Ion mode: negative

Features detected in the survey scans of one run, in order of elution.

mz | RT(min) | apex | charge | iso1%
390.918 | 17.07 | 1.8e1 | - | -
821.539 | 17.07 | 7.8e0 | - | -
572.433 | 17.08 | 3.0e1 | - | -
787.464 | 17.08 | 1.0e1 | - | -
330.887 | 17.08 | 1.0e1 | - | -
569.435 | 17.08 | 9.1e0 | - | -
234.820 | 17.09 | 4.5e1 | - | -
684.523 | 17.09 | 2.2e1 | - | -
118.901 | 17.09 | 1.8e1 | - | -
139.944 | 17.09 | 7.5e0 | - | -
714.175 | 17.10 | 1.3e1 | - | -
114.934 | 17.10 | 1.3e1 | - | -
102.932 | 17.10 | 1.1e1 | - | -
183.859 | 17.10 | 8.1e0 | - | -
693.206 | 17.10 | 4.1e0 | - | -
201.858 | 17.11 | 4.1e1 | - | -
486.287 | 17.11 | 1.1e1 | - | -
102.936 | 17.12 | 1.9e1 | - | -
764.559 | 17.12 | 1.4e1 | - | -
713.499 | 17.12 | 2.6e1 | - | -
137.894 | 17.12 | 1.0e1 | - | -
585.385 | 17.14 | 2.4e1 | - | -
132.994 | 17.14 | 1.0e1 | - | -
918.676 | 17.14 | 6.1e0 | - | -
745.444 | 17.15 | 1.0e1 | - | -
102.939 | 17.16 | 1.3e1 | - | -
769.488 | 17.16 | 8.9e0 | - | -
694.536 | 17.17 | 3.4e1 | - | -
571.384 | 17.17 | 2.5e1 | - | -
696.546 | 17.17 | 1.9e1 | - | -
486.295 | 17.17 | 1.3e1 | - | -
135.895 | 17.17 | 3.0e1 | - | -
236.823 | 17.17 | 2.8e1 | - | -
746.467 | 17.17 | 1.3e1 | - | -
433.338 | 17.17 | 8.1e0 | - | -
499.355 | 17.18 | 8.1e0 | - | -
293.179 | 17.19 | 1.5e1 | - | -
137.895 | 17.19 | 1.3e1 | - | -
120.901 | 17.19 | 1.1e1 | - | -
406.274 | 17.20 | 3.8e1 | - | -
174.972 | 17.20 | 1.4e1 | - | -
150.896 | 17.20 | 1.0e1 | - | -
549.339 | 17.20 | 8.1e0 | - | -
714.198 | 17.21 | 2.0e1 | - | -
648.528 | 17.21 | 1.2e1 | - | -
613.405 | 17.21 | 1.0e1 | - | -
1002.312 | 17.21 | 7.1e0 | - | -
527.455 | 17.23 | 3.1e1 | 1 | 45
759.639 | 17.23 | 1.3e1 | - | -
728.491 | 17.23 | 7.8e0 | - | -
109.933 | 17.23 | 4.1e0 | - | -
647.536 | 17.23 | 3.7e1 | - | -
694.545 | 17.23 | 3.3e1 | - | -
684.504 | 17.23 | 2.8e1 | - | -
764.598 | 17.23 | 9.1e0 | - | -
126.931 | 17.23 | 5.1e0 | - | -
236.825 | 17.24 | 2.1e1 | - | -
763.574 | 17.24 | 1.6e1 | - | -
789.589 | 17.24 | 1.0e1 | - | -
495.340 | 17.25 | 2.2e1 | - | -
518.988 | 17.25 | 1.0e1 | - | -
573.435 | 17.26 | 1.0e1 | - | -
672.522 | 17.26 | 1.0e1 | - | -
132.900 | 17.27 | 1.4e1 | - | -
638.143 | 17.27 | 6.1e0 | - | -
263.169 | 17.28 | 2.5e1 | - | -
195.810 | 17.28 | 1.0e1 | - | -
902.685 | 17.28 | 1.0e1 | - | -
390.914 | 17.29 | 2.7e1 | - | -
219.827 | 17.29 | 9.1e0 | - | -
400.829 | 17.29 | 8.4e0 | - | -
452.356 | 17.30 | 3.9e1 | - | -
197.854 | 17.30 | 1.3e1 | - | -
102.936 | 17.30 | 1.0e1 | - | -
120.901 | 17.30 | 9.1e0 | - | -
132.867 | 17.31 | 1.5e1 | - | -
685.507 | 17.32 | 3.0e1 | - | -
745.465 | 17.32 | 1.5e1 | - | -
805.620 | 17.33 | 2.0e1 | - | -
495.324 | 17.33 | 1.7e1 | - | -
723.563 | 17.33 | 1.6e1 | - | -
139.938 | 17.33 | 7.1e0 | - | -
201.859 | 17.34 | 2.8e1 | - | -
735.158 | 17.34 | 7.1e0 | - | -
222.836 | 17.34 | 1.2e1 | - | -
713.182 | 17.35 | 2.6e1 | - | -
425.109 | 17.35 | 9.1e0 | - | -
599.377 | 17.36 | 2.0e1 | - | -
184.869 | 17.36 | 1.2e1 | - | -
168.991 | 17.36 | 7.5e0 | - | -
135.895 | 17.37 | 3.2e1 | - | -
114.937 | 17.37 | 1.4e1 | - | -
368.972 | 17.37 | 8.8e0 | - | -
174.974 | 17.38 | 1.7e1 | - | -
699.503 | 17.39 | 4.5e1 | - | -
406.268 | 17.39 | 3.5e1 | - | -
572.430 | 17.39 | 2.1e1 | - | -
325.183 | 17.39 | 1.7e1 | - | -
729.488 | 17.39 | 1.3e1 | - | -
637.142 | 17.39 | 1.4e1 | - | -
